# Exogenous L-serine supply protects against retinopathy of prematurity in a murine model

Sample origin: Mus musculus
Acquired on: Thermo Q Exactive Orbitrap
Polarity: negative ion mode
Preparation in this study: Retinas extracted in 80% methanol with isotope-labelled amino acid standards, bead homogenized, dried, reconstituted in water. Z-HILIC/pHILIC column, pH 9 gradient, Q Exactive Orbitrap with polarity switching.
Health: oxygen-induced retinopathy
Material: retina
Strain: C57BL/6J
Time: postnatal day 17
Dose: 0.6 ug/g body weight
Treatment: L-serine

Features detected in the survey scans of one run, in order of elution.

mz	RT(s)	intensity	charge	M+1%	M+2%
125.0535	104	1.4e4	-	-	-
248.1140	104	1.4e4	-	-	-
153.0291	104	1.3e4	-	-	-
107.0145	105	4.6e4	-	-	-
84.6845	107	2.4e4	-	-	-
231.0874	107	1.9e4	-	-	-
827.7131	107	1.6e4	-	-	-
215.0560	107	1.5e4	-	-	-
115.5741	107	1.5e4	-	-	-
145.0140	107	1.4e4	-	-	-
271.1301	107	1.3e4	-	-	-
200.0563	108	7.9e4	-	-	-
336.8972	108	3.9e4	-	-	-
226.0914	108	2.1e4	-	-	-
245.0780	108	2.0e4	-	-	-
110.0709	108	2.0e4	-	-	-
88.4863	108	1.8e4	-	-	-
100.6787	108	1.8e4	-	-	-
157.3093	108	1.8e4	-	-	-
271.0936	108	1.4e4	-	-	-
214.8315	108	1.4e4	-	-	-
574.8099	108	1.4e4	-	-	-
209.0818	108	1.4e4	-	-	-
232.1189	108	1.4e4	-	-	-
254.2195	108	1.3e4	-	-	-
499.1485	109	3.3e4	-	-	-
212.8333	109	1.6e4	-	-	-
121.0028	109	1.4e4	-	-	-
134.9716	109	1.4e4	-	-	-
258.9198	111	2.1e4	-	-	-
100.6782	111	2.0e4	-	-	-
130.0270	111	1.9e4	-	-	-
69.9155	111	1.8e4	-	-	-
280.1304	111	1.7e4	-	-	-
906.0925	111	1.5e4	-	-	-
83.0431	111	1.4e4	-	-	-
203.1035	111	1.4e4	-	-	-
78.3520	111	1.3e4	-	-	-
226.5254	111	1.2e4	-	-	-
69.8894	111	1.2e4	-	-	-
